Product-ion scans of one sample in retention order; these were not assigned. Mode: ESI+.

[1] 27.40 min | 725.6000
mass/charge | norm. int. %
:-: | :-:
707.312 | 100
431.160 | 65
681.405 | 40
439.273 | 16
562.006 | 15
665.353 | 14
666.548 | 14
426.781 | 13
680.291 | 13
682.256 | 12
657.185 | 12
605.379 | 12
267.311 | 12
477.542 | 12
555.241 | 12
346.213 | 11
663.154 | 10
449.278 | 10

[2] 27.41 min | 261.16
mass/charge | norm. int. %
:-: | :-:
243.056 | 100
244.131 | 65
233.047 | 31
219.102 | 30
242.186 | 29
215.133 | 29
216.137 | 28
218.116 | 27
202.088 | 21
217.074 | 17
230.146 | 14
231.201 | 13
188.068 | 13
201.102 | 13
204.957 | 12
189.207 | 11
203.114 | 11
176.032 | 10

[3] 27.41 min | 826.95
mass/charge | norm. int. %
:-: | :-:
386.150 | 100
809.216 | 97
808.426 | 81
790.774 | 75
529.059 | 66
357.313 | 65
798.556 | 60
359.280 | 60
490.459 | 59
664.724 | 57
540.175 | 57
733.219 | 52
623.544 | 52
781.232 | 51
626.273 | 47
445.136 | 47
393.378 | 45
288.043 | 45

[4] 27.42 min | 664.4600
mass/charge | norm. int. %
:-: | :-:
608.233 | 100
552.281 | 50
607.274 | 50
551.215 | 21
646.260 | 18
647.066 | 7
496.259 | 5
605.263 | 5
604.326 | 3
618.090 | 3
495.246 | 3
636.281 | 3
621.586 | 3
603.307 | 2
535.550 | 2
623.049 | 2
339.040 | 2
648.569 | 2

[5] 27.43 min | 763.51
mass/charge | norm. int. %
:-: | :-:
745.108 | 100
719.276 | 92
746.002 | 44
703.416 | 43
456.153 | 25
380.224 | 23
678.271 | 23
509.257 | 21
463.184 | 20
439.087 | 19
635.137 | 19
454.182 | 19
333.161 | 19
399.198 | 18
433.273 | 18
236.261 | 17
339.149 | 17
675.276 | 16

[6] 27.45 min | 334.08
mass/charge | norm. int. %
:-: | :-:
316.182 | 100
315.187 | 54
288.222 | 40
306.182 | 38
289.204 | 24
290.127 | 21
287.140 | 20
305.146 | 17
272.097 | 15
317.217 | 15
298.140 | 14
274.200 | 12
271.143 | 11
275.039 | 11

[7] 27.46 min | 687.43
mass/charge | norm. int. %
:-: | :-:
669.297 | 100
643.174 | 31
668.711 | 28
541.336 | 26
670.110 | 25
627.355 | 25
641.236 | 17
656.400 | 17
659.347 | 16
510.209 | 15
338.080 | 15
272.930 | 15
587.339 | 14
651.299 | 14
629.215 | 13
459.395 | 13
618.733 | 13
600.580 | 12

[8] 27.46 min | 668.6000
mass/charge | norm. int. %
:-: | :-:
651.258 | 100
650.189 | 39
625.365 | 27
609.252 | 22
593.011 | 16
610.250 | 15
639.665 | 14
523.069 | 13
376.247 | 13
499.419 | 12
479.365 | 12
541.177 | 11
632.458 | 11
478.457 | 11
611.322 | 11
599.383 | 10
633.516 | 10
537.266 | 10

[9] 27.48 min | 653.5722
mass/charge | norm. int. %
:-: | :-:
635.495 | 100
609.406 | 82
634.972 | 66
636.266 | 63
383.236 | 46
617.338 | 42
625.353 | 41
574.354 | 39
608.156 | 39
593.182 | 34
607.334 | 33
367.248 | 31
519.384 | 29
493.392 | 27
565.474 | 25
347.025 | 24
526.020 | 21
327.182 | 21

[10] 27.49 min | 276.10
mass/charge | norm. int. %
:-: | :-:
258.171 | 100
248.131 | 29
230.078 | 26
257.153 | 22
259.069 | 21
216.045 | 20
231.183 | 18
232.042 | 18
217.975 | 15
217.014 | 15
261.155 | 13
234.109 | 11
245.124 | 9
190.030 | 9
205.093 | 8
188.226 | 8
177.024 | 8
220.026 | 8

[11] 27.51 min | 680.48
mass/charge | norm. int. %
:-: | :-:
662.202 | 100
663.179 | 29
635.328 | 27
487.342 | 15
390.070 | 14
619.354 | 14
652.568 | 14
592.413 | 14
552.348 | 14
361.226 | 13
506.257 | 13
583.503 | 12
535.358 | 12
351.175 | 11
504.320 | 11
380.125 | 10
521.023 | 10
620.171 | 10

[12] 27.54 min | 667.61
mass/charge | norm. int. %
:-: | :-:
649.339 | 100
650.175 | 65
624.249 | 54
623.318 | 40
639.219 | 37
507.373 | 32
388.204 | 21
603.393 | 21
406.310 | 20
480.112 | 20
509.284 | 19
636.549 | 19
384.440 | 18
606.657 | 18
521.331 | 18
326.355 | 17
608.503 | 17
327.948 | 17

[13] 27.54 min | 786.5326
mass/charge | norm. int. %
:-: | :-:
663.364 | 100
607.184 | 22
742.289 | 9
768.689 | 6
768.115 | 6
424.128 | 5
642.363 | 5
567.086 | 5
769.379 | 5
429.228 | 5
498.255 | 4
408.224 | 4
442.222 | 4
729.392 | 4
489.328 | 4
754.216 | 4
435.319 | 3
744.511 | 3

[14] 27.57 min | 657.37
mass/charge | norm. int. %
:-: | :-:
639.403 | 100
613.298 | 55
614.350 | 27
629.650 | 22
640.462 | 19
595.400 | 16
597.199 | 15
648.773 | 15
628.990 | 12
558.233 | 11
529.408 | 11
470.521 | 10
571.586 | 9
367.169 | 9
542.277 | 9
499.332 | 9
601.041 | 8
318.146 | 8

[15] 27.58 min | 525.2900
mass/charge | norm. int. %
:-: | :-:
525.284 | 100
507.161 | 35
508.227 | 17
481.276 | 16
506.194 | 13
479.246 | 10
463.325 | 9
498.160 | 8
489.396 | 6
497.190 | 5
457.170 | 5
466.247 | 4
482.145 | 4
423.156 | 4
480.234 | 4
493.226 | 4
327.339 | 3
399.379 | 3

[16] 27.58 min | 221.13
mass/charge | norm. int. %
:-: | :-:
203.098 | 100
202.072 | 34
204.121 | 32
193.070 | 30
179.970 | 24
179.137 | 23
177.972 | 21
177.061 | 20
163.018 | 17
176.074 | 15
161.957 | 14
149.971 | 13
191.153 | 12
164.962 | 11
150.914 | 10
205.184 | 10
160.968 | 9
206.058 | 8

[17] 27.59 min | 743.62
mass/charge | norm. int. %
:-: | :-:
725.434 | 100
726.066 | 48
581.051 | 42
699.484 | 38
724.909 | 28
682.442 | 27
700.372 | 23
685.408 | 23
683.224 | 23
681.362 | 22
418.886 | 21
664.266 | 21
584.464 | 20
335.301 | 20
515.660 | 20
501.235 | 19
430.970 | 18
707.434 | 17

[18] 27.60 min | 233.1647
mass/charge | norm. int. %
:-: | :-:
215.062 | 100
205.026 | 36
216.130 | 36
191.050 | 31
189.145 | 27
203.173 | 18
174.226 | 15
161.115 | 14
189.982 | 14
218.082 | 10
187.019 | 8
188.050 | 8
177.091 | 7
175.067 | 6
192.007 | 6
149.138 | 6
150.137 | 5
175.900 | 5

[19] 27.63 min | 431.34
mass/charge | norm. int. %
:-: | :-:
413.191 | 100
414.087 | 51
387.123 | 20
403.129 | 14
372.263 | 13
388.256 | 12
386.125 | 11
371.321 | 10
389.184 | 9
385.181 | 9
373.161 | 7
404.107 | 6
370.189 | 6
395.271 | 5
399.236 | 5
299.231 | 5
359.417 | 5
331.148 | 5

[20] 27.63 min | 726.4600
mass/charge | norm. int. %
:-: | :-:
431.023 | 100
431.965 | 61
708.146 | 56
682.263 | 43
709.264 | 42
580.204 | 38
450.271 | 31
390.285 | 28
644.498 | 28
667.835 | 27
683.667 | 25
455.196 | 24
683.080 | 22
664.224 | 22
567.539 | 22
444.132 | 20
690.169 | 19
666.431 | 18

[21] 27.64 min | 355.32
mass/charge | norm. int. %
:-: | :-:
313.175 | 100
314.190 | 85
331.083 | 23
332.066 | 20
337.113 | 17
338.047 | 12
295.193 | 7
296.155 | 7
311.113 | 5
309.043 | 4
327.139 | 4
310.193 | 4
312.084 | 4
128.954 | 3
328.253 | 2
339.185 | 2
297.143 | 2
110.856 | 2

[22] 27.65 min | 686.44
mass/charge | norm. int. %
:-: | :-:
668.182 | 100
642.331 | 55
667.410 | 53
669.219 | 40
650.403 | 30
582.269 | 28
523.354 | 27
561.072 | 23
389.234 | 23
428.937 | 20
555.791 | 20
409.060 | 20
639.133 | 19
467.000 | 18
559.176 | 18
614.414 | 18
553.326 | 16
640.383 | 16

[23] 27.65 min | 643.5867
mass/charge | norm. int. %
:-: | :-:
625.159 | 100
599.132 | 35
626.124 | 33
575.088 | 28
615.335 | 23
601.373 | 17
597.249 | 17
515.195 | 16
438.423 | 15
468.128 | 15
582.249 | 15
584.278 | 14
572.475 | 13
497.214 | 12
279.177 | 12
569.490 | 11
583.337 | 11
607.012 | 11

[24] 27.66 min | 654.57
mass/charge | norm. int. %
:-: | :-:
636.129 | 100
637.381 | 80
610.173 | 58
383.083 | 49
594.352 | 28
491.263 | 24
482.370 | 19
611.314 | 18
560.333 | 18
540.415 | 18
401.231 | 18
597.535 | 18
384.309 | 18
218.931 | 17
619.264 | 17
509.148 | 17
526.365 | 16
617.859 | 16

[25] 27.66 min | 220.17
mass/charge | norm. int. %
:-: | :-:
202.049 | 100
203.075 | 55
192.050 | 35
177.944 | 25
205.186 | 25
204.020 | 24
176.112 | 21
177.002 | 18
163.935 | 18
162.079 | 18
161.044 | 15
191.114 | 13
150.038 | 12
179.119 | 12
174.120 | 10
136.019 | 9
163.058 | 8
188.860 | 6

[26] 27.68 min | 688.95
mass/charge | norm. int. %
:-: | :-:
670.293 | 100
671.397 | 76
645.457 | 20
631.185 | 19
306.375 | 16
620.512 | 16
312.389 | 15
561.192 | 14
333.032 | 14
526.016 | 12
644.496 | 12
672.028 | 12
626.270 | 11
396.149 | 11
651.522 | 11
617.293 | 11
520.331 | 10
521.455 | 10

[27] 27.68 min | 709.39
mass/charge | norm. int. %
:-: | :-:
663.220 | 100
664.349 | 96
691.326 | 19
607.155 | 19
547.072 | 9
667.362 | 8
621.425 | 8
690.543 | 7
692.194 | 7
573.378 | 7
313.302 | 6
647.183 | 6
607.939 | 6
608.483 | 6
571.349 | 5
577.520 | 5
578.789 | 5
549.674 | 5

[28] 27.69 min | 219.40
mass/charge | norm. int. %
:-: | :-:
203.018 | 100
202.061 | 85
200.981 | 45
189.016 | 35
178.138 | 29
190.990 | 27
192.047 | 25
174.073 | 22
176.030 | 22
176.977 | 21
204.999 | 20
160.090 | 18
175.132 | 16
204.008 | 15
163.066 | 13
150.026 | 13
164.133 | 12
161.085 | 11

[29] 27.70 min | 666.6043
mass/charge | norm. int. %
:-: | :-:
648.279 | 100
610.416 | 47
649.159 | 41
602.361 | 34
609.547 | 32
554.330 | 31
606.513 | 28
621.305 | 26
553.446 | 21
607.250 | 19
622.414 | 19
634.669 | 17
420.203 | 16
630.459 | 15
539.291 | 15
619.736 | 15
608.875 | 14
422.090 | 14

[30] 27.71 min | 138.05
mass/charge | norm. int. %
:-: | :-:
109.948 | 100
96.940 | 83
95.873 | 72
120.013 | 49
56.071 | 18
111.087 | 16
67.006 | 14
121.045 | 12
82.099 | 10
82.957 | 5

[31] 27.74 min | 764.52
mass/charge | norm. int. %
:-: | :-:
764.517 | 100
746.319 | 62
720.316 | 48
746.896 | 28
647.481 | 28
314.178 | 25
606.233 | 21
706.607 | 20
513.073 | 20
628.384 | 19
425.247 | 19
637.995 | 17
358.991 | 16
707.232 | 15
664.283 | 15
413.688 | 15
459.265 | 15
618.047 | 13

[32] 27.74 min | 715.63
mass/charge | norm. int. %
:-: | :-:
697.257 | 100
698.345 | 58
671.434 | 45
595.361 | 42
657.245 | 41
577.226 | 27
670.516 | 22
672.475 | 21
687.361 | 20
412.703 | 19
584.434 | 19
643.261 | 17
494.185 | 17
555.942 | 15
427.177 | 14
668.881 | 14
509.332 | 14
363.445 | 14

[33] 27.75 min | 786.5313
mass/charge | norm. int. %
:-: | :-:
664.479 | 100
769.596 | 31
663.899 | 30
663.282 | 21
659.006 | 20
608.153 | 18
397.114 | 15
744.291 | 15
419.199 | 14
743.150 | 14
728.270 | 13
426.268 | 12
385.085 | 11
493.182 | 10
496.468 | 9
755.478 | 9
342.902 | 9
729.192 | 9

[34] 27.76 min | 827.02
mass/charge | norm. int. %
:-: | :-:
808.562 | 100
809.317 | 89
764.053 | 82
699.364 | 69
754.317 | 57
346.361 | 49
782.699 | 48
782.197 | 43
399.225 | 42
791.582 | 39
766.513 | 35
501.320 | 34
463.211 | 33
712.510 | 33
574.329 | 32
530.249 | 31
650.295 | 30
535.729 | 30

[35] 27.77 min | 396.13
mass/charge | norm. int. %
:-: | :-:
378.143 | 100
350.244 | 22
379.160 | 20
368.069 | 19
377.308 | 19
360.216 | 14
352.136 | 13
336.028 | 12
337.111 | 11
364.162 | 10
334.285 | 8
324.268 | 7
369.106 | 7
366.273 | 6
268.041 | 6
351.166 | 6
322.085 | 6
258.116 | 5

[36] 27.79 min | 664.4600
mass/charge | norm. int. %
:-: | :-:
608.239 | 100
552.169 | 38
607.306 | 38
551.189 | 16
647.317 | 4
646.395 | 4
496.382 | 3
495.300 | 2
620.375 | 2
617.975 | 1
604.332 | 1
527.503 | 1
518.244 | 1

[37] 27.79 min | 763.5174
mass/charge | norm. int. %
:-: | :-:
745.440 | 100
719.389 | 57
744.911 | 27
444.891 | 27
717.080 | 27
617.283 | 25
735.292 | 23
467.226 | 22
573.282 | 22
689.546 | 21
423.467 | 21
727.342 | 20
720.055 | 19
442.939 | 18
635.270 | 18
414.231 | 18
385.329 | 18
633.404 | 15

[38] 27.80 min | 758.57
mass/charge | norm. int. %
:-: | :-:
740.191 | 100
714.936 | 39
713.754 | 39
639.470 | 36
469.219 | 32
591.233 | 32
715.486 | 29
698.078 | 26
698.753 | 20
660.390 | 19
659.359 | 18
744.246 | 17
486.234 | 17
613.320 | 16
612.182 | 16
750.675 | 15
696.145 | 15
731.393 | 15

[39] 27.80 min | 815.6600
mass/charge | norm. int. %
:-: | :-:
757.566 | 100
773.503 | 56
771.290 | 48
797.446 | 47
687.444 | 41
758.662 | 38
684.836 | 35
508.086 | 34
785.103 | 30
539.350 | 28
453.143 | 27
657.238 | 26
524.217 | 26
551.413 | 26
380.223 | 24
354.155 | 23
612.282 | 23
654.573 | 23

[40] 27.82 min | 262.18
mass/charge | norm. int. %
:-: | :-:
244.125 | 100
234.218 | 25
245.083 | 21
218.076 | 21
217.054 | 15
216.052 | 15
204.027 | 15
189.990 | 13
220.098 | 11
202.038 | 10
176.013 | 10
206.036 | 10
219.076 | 9
189.067 | 9
230.253 | 8
203.214 | 8
164.109 | 8
247.166 | 8

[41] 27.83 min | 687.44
mass/charge | norm. int. %
:-: | :-:
669.267 | 100
559.313 | 39
627.368 | 25
618.974 | 25
628.137 | 24
651.449 | 24
668.353 | 24
642.415 | 23
629.369 | 20
669.783 | 20
643.500 | 19
670.490 | 19
641.641 | 16
473.126 | 16
531.386 | 16
672.518 | 16
349.233 | 16
569.524 | 15

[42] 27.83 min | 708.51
mass/charge | norm. int. %
:-: | :-:
663.217 | 100
690.339 | 11
607.283 | 9
691.056 | 9
377.341 | 3
661.692 | 3
673.399 | 3
664.195 | 2
577.291 | 2
413.371 | 2
269.030 | 2
533.472 | 2
405.246 | 2
304.114 | 2
293.296 | 2
500.441 | 2
649.326 | 2
619.816 | 2

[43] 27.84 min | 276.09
mass/charge | norm. int. %
:-: | :-:
258.162 | 100
257.151 | 27
230.143 | 26
259.150 | 19
232.019 | 19
247.097 | 17
216.029 | 17
248.204 | 16
202.110 | 16
231.176 | 15
217.021 | 13
218.076 | 11
234.143 | 10
206.151 | 10
190.114 | 10
233.007 | 10
240.066 | 9
204.095 | 9

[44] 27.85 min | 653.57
mass/charge | norm. int. %
:-: | :-:
635.289 | 100
636.093 | 41
383.149 | 33
609.332 | 32
595.276 | 23
617.244 | 22
607.223 | 21
491.125 | 21
610.280 | 19
625.501 | 17
333.215 | 17
591.177 | 16
284.040 | 15
347.221 | 15
626.375 | 14
639.501 | 13
584.826 | 12
521.247 | 11

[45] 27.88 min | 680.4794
mass/charge | norm. int. %
:-: | :-:
662.534 | 100
661.723 | 76
663.201 | 60
636.419 | 52
635.002 | 38
637.618 | 32
477.337 | 32
653.376 | 27
414.167 | 26
491.466 | 26
634.077 | 26
497.685 | 24
307.121 | 24
283.303 | 24
607.293 | 24
476.296 | 24
648.505 | 23
521.231 | 23

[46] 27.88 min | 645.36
mass/charge | norm. int. %
:-: | :-:
627.170 | 100
601.321 | 25
600.097 | 16
628.015 | 14
599.317 | 13
617.486 | 11
583.365 | 10
602.078 | 10
590.369 | 10
577.385 | 10
603.075 | 9
618.515 | 9
532.794 | 9
628.540 | 8
403.335 | 8
626.266 | 7
363.295 | 7
559.443 | 7

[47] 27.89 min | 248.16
mass/charge | norm. int. %
:-: | :-:
230.150 | 100
231.090 | 34
220.153 | 25
202.076 | 19
206.149 | 18
204.156 | 17
203.098 | 16
205.093 | 14
190.210 | 10
233.168 | 10
178.076 | 9
188.133 | 8
175.057 | 8
191.091 | 7
216.046 | 7
207.022 | 7
174.074 | 7
189.092 | 7

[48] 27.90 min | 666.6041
mass/charge | norm. int. %
:-: | :-:
649.220 | 100
650.231 | 48
623.256 | 37
608.261 | 35
607.321 | 30
605.435 | 27
620.982 | 26
624.382 | 25
639.161 | 22
611.319 | 22
508.385 | 22
337.027 | 20
633.935 | 20
522.202 | 19
547.361 | 18
631.314 | 18
537.225 | 18
477.345 | 17

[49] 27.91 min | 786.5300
mass/charge | norm. int. %
:-: | :-:
663.327 | 100
768.367 | 16
607.257 | 13
684.277 | 7
767.811 | 7
433.303 | 5
394.021 | 5
739.729 | 5
742.339 | 5
583.322 | 4
364.714 | 4
402.331 | 4
714.343 | 4
744.452 | 4
456.236 | 4
419.938 | 4
377.458 | 4
461.160 | 4

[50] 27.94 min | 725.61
mass/charge | norm. int. %
:-: | :-:
430.982 | 100
707.185 | 71
667.390 | 25
402.017 | 22
487.217 | 21
563.041 | 20
401.070 | 20
522.240 | 19
564.237 | 17
543.179 | 17
688.875 | 17
449.374 | 17
679.172 | 16
689.448 | 16
691.270 | 16
698.272 | 15
593.453 | 15
681.388 | 15

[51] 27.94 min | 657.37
mass/charge | norm. int. %
:-: | :-:
639.222 | 100
640.182 | 50
638.446 | 33
621.525 | 19
595.197 | 18
385.280 | 17
629.282 | 16
613.945 | 16
611.243 | 15
613.174 | 15
598.377 | 14
585.349 | 13
521.310 | 12
486.308 | 12
346.980 | 12
569.398 | 12
599.127 | 12
556.112 | 11

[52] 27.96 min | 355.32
mass/charge | norm. int. %
:-: | :-:
314.191 | 100
313.129 | 90
332.025 | 23
331.144 | 21
337.087 | 20
338.176 | 11
296.054 | 11
295.123 | 8
327.194 | 5
310.132 | 4
311.128 | 4
312.211 | 4
297.146 | 3
328.186 | 2
267.138 | 2
309.246 | 2
128.956 | 2
283.106 | 2

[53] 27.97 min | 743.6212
mass/charge | norm. int. %
:-: | :-:
725.239 | 100
726.177 | 49
700.178 | 37
727.570 | 21
711.312 | 21
699.189 | 19
684.211 | 18
542.134 | 15
389.137 | 13
505.234 | 11
683.233 | 11
615.802 | 11
489.391 | 11
525.042 | 10
708.450 | 10
606.910 | 10
545.209 | 9
317.046 | 9

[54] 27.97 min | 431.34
mass/charge | norm. int. %
:-: | :-:
413.230 | 100
414.094 | 39
387.165 | 21
388.099 | 14
385.124 | 14
403.248 | 14
372.273 | 10
404.278 | 8
371.179 | 8
386.132 | 8
361.191 | 6
399.141 | 6
395.040 | 5
345.169 | 5
389.324 | 5
369.225 | 5
259.160 | 4
415.223 | 4

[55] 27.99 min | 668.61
mass/charge | norm. int. %
:-: | :-:
650.446 | 100
651.349 | 41
623.094 | 36
625.141 | 29
333.963 | 23
624.324 | 23
387.343 | 22
632.471 | 21
385.133 | 21
595.456 | 20
320.210 | 19
641.393 | 19
306.059 | 19
296.307 | 18
649.705 | 17
607.732 | 17
523.268 | 16
555.173 | 16

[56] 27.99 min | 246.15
mass/charge | norm. int. %
:-: | :-:
228.110 | 100
229.074 | 30
204.064 | 26
218.055 | 22
231.136 | 21
187.012 | 17
203.104 | 14
186.081 | 14
200.217 | 12
190.136 | 12
188.082 | 12
214.055 | 11
215.126 | 11
215.996 | 8
217.187 | 8
201.230 | 8
174.066 | 8
164.046 | 8

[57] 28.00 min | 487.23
mass/charge | norm. int. %
:-: | :-:
469.152 | 100
367.271 | 75
470.229 | 45
443.164 | 31
468.210 | 30
441.155 | 28
459.151 | 24
444.132 | 23
442.188 | 20
368.152 | 18
425.263 | 17
451.327 | 16
427.247 | 16
407.310 | 15
429.177 | 15
426.392 | 11
359.194 | 10
401.222 | 10

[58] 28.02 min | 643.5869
mass/charge | norm. int. %
:-: | :-:
625.199 | 100
626.381 | 65
599.279 | 31
600.340 | 25
607.246 | 19
585.284 | 18
598.223 | 17
608.312 | 14
616.525 | 14
597.189 | 13
509.377 | 10
612.238 | 10
575.154 | 9
385.100 | 9
349.372 | 9
557.922 | 8
313.107 | 8
515.394 | 8

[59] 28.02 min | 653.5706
mass/charge | norm. int. %
:-: | :-:
636.205 | 100
611.262 | 70
636.843 | 55
637.435 | 46
610.398 | 45
626.352 | 29
590.483 | 27
609.498 | 27
613.387 | 26
612.497 | 25
569.264 | 24
568.348 | 23
595.244 | 22
383.141 | 22
300.184 | 22
508.286 | 20
493.506 | 19
489.265 | 17

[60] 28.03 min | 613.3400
mass/charge | norm. int. %
:-: | :-:
595.177 | 100
569.092 | 47
596.292 | 20
577.450 | 20
569.858 | 19
570.492 | 19
463.429 | 15
453.299 | 15
552.345 | 14
585.448 | 14
467.085 | 12
554.368 | 12
477.062 | 12
567.104 | 12
308.220 | 9
581.137 | 9
568.279 | 9
487.176 | 8

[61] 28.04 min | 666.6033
mass/charge | norm. int. %
:-: | :-:
648.192 | 100
602.245 | 69
610.546 | 66
648.993 | 56
554.276 | 45
604.373 | 37
649.596 | 31
623.311 | 31
622.294 | 28
226.001 | 25
386.172 | 23
605.309 | 23
553.316 | 22
638.388 | 19
609.320 | 17
586.072 | 17
625.477 | 16
630.758 | 16

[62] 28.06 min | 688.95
mass/charge | norm. int. %
:-: | :-:
671.405 | 100
670.239 | 86
645.428 | 53
644.377 | 32
563.286 | 26
660.582 | 25
310.988 | 22
615.397 | 21
528.266 | 18
387.096 | 18
643.487 | 16
629.245 | 15
483.300 | 15
425.397 | 15
620.008 | 14
680.296 | 14
453.281 | 14
309.062 | 13

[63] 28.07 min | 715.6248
mass/charge | norm. int. %
:-: | :-:
697.195 | 100
671.486 | 51
657.457 | 39
568.285 | 30
656.175 | 30
698.297 | 30
679.242 | 28
587.390 | 27
647.423 | 22
363.432 | 21
673.183 | 19
402.361 | 19
580.388 | 19
653.644 | 18
595.715 | 18
366.216 | 18
485.444 | 18
450.709 | 17

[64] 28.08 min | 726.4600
mass/charge | norm. int. %
:-: | :-:
430.982 | 100
708.193 | 39
449.110 | 37
432.000 | 30
666.623 | 20
680.334 | 19
682.410 | 16
681.423 | 15
473.213 | 13
638.657 | 12
561.308 | 12
472.059 | 11
445.196 | 11
658.047 | 11
633.417 | 10
596.333 | 9
455.777 | 9
395.900 | 9

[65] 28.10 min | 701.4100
mass/charge | norm. int. %
:-: | :-:
683.299 | 100
641.190 | 55
657.220 | 45
469.344 | 26
660.817 | 24
430.298 | 23
682.560 | 20
639.562 | 20
525.664 | 19
655.083 | 19
498.059 | 17
446.378 | 16
565.145 | 16
592.279 | 16
527.465 | 15
300.227 | 15
362.212 | 15
512.801 | 14

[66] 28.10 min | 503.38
mass/charge | norm. int. %
:-: | :-:
485.166 | 100
486.274 | 47
487.192 | 31
459.093 | 29
475.241 | 20
457.199 | 17
458.218 | 15
415.270 | 15
461.187 | 13
445.194 | 12
343.169 | 12
358.168 | 12
443.250 | 11
441.189 | 10
423.083 | 10
460.288 | 10
476.264 | 9
357.208 | 9

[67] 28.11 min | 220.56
mass/charge | norm. int. %
:-: | :-:
203.099 | 100
202.165 | 63
204.150 | 40
177.052 | 33
192.108 | 32
179.071 | 31
178.086 | 31
176.053 | 23
193.063 | 18
164.010 | 17
205.080 | 16
191.040 | 15
163.012 | 14
162.082 | 13
161.083 | 12
160.167 | 12
150.007 | 11
173.927 | 10

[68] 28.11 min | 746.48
mass/charge | norm. int. %
:-: | :-:
663.242 | 100
728.353 | 31
727.833 | 25
618.384 | 15
729.501 | 14
703.270 | 14
686.258 | 12
407.125 | 11
702.634 | 11
710.740 | 10
651.442 | 10
355.194 | 10
389.084 | 10
489.265 | 9
442.540 | 7
610.873 | 7
711.642 | 7
644.395 | 7

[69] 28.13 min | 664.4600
mass/charge | norm. int. %
:-: | :-:
608.197 | 100
552.260 | 36
607.262 | 36
551.239 | 15
496.192 | 4
646.201 | 3
620.334 | 2
647.355 | 1
621.369 | 1
618.254 | 1
495.159 | 1

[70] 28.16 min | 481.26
mass/charge | norm. int. %
:-: | :-:
481.255 | 100
463.242 | 43
437.205 | 20
464.297 | 20
462.264 | 20
453.348 | 12
436.332 | 9
422.199 | 9
435.044 | 8
445.454 | 6
421.199 | 6
438.312 | 5
365.209 | 4
423.171 | 4
418.306 | 4
420.324 | 4
413.055 | 4
410.209 | 4

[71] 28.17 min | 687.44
mass/charge | norm. int. %
:-: | :-:
669.288 | 100
668.532 | 72
559.324 | 66
600.229 | 36
643.090 | 34
644.191 | 31
625.559 | 22
606.871 | 21
601.640 | 19
656.440 | 19
641.384 | 19
651.592 | 19
670.364 | 19
605.118 | 17
640.295 | 16
389.021 | 16
642.292 | 16
219.078 | 15

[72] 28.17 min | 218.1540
mass/charge | norm. int. %
:-: | :-:
200.033 | 100
190.027 | 78
175.993 | 63
203.012 | 59
201.071 | 43
160.118 | 33
177.119 | 28
172.002 | 26
173.969 | 26
174.943 | 25
157.974 | 20
161.819 | 19
147.993 | 18
189.082 | 17
191.133 | 17
186.009 | 14
159.028 | 14
187.970 | 14

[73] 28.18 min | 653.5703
mass/charge | norm. int. %
:-: | :-:
635.223 | 100
636.318 | 89
579.416 | 53
383.166 | 51
525.315 | 45
609.231 | 40
609.843 | 35
480.736 | 28
507.359 | 27
565.380 | 27
607.247 | 25
580.997 | 22
491.259 | 22
617.318 | 22
401.036 | 21
625.279 | 21
621.217 | 20
419.122 | 19

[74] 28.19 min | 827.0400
mass/charge | norm. int. %
:-: | :-:
808.624 | 100
809.346 | 56
791.243 | 49
354.165 | 47
782.473 | 41
699.438 | 40
491.266 | 36
521.432 | 32
435.104 | 31
446.269 | 30
621.445 | 28
485.256 | 28
653.279 | 26
373.124 | 24
808.046 | 23
494.654 | 22
761.533 | 22
374.365 | 20

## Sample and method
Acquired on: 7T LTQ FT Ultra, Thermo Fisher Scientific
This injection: method: reverse phase LC, positive ESI, FT-ICR; run type: pooled QC
Project: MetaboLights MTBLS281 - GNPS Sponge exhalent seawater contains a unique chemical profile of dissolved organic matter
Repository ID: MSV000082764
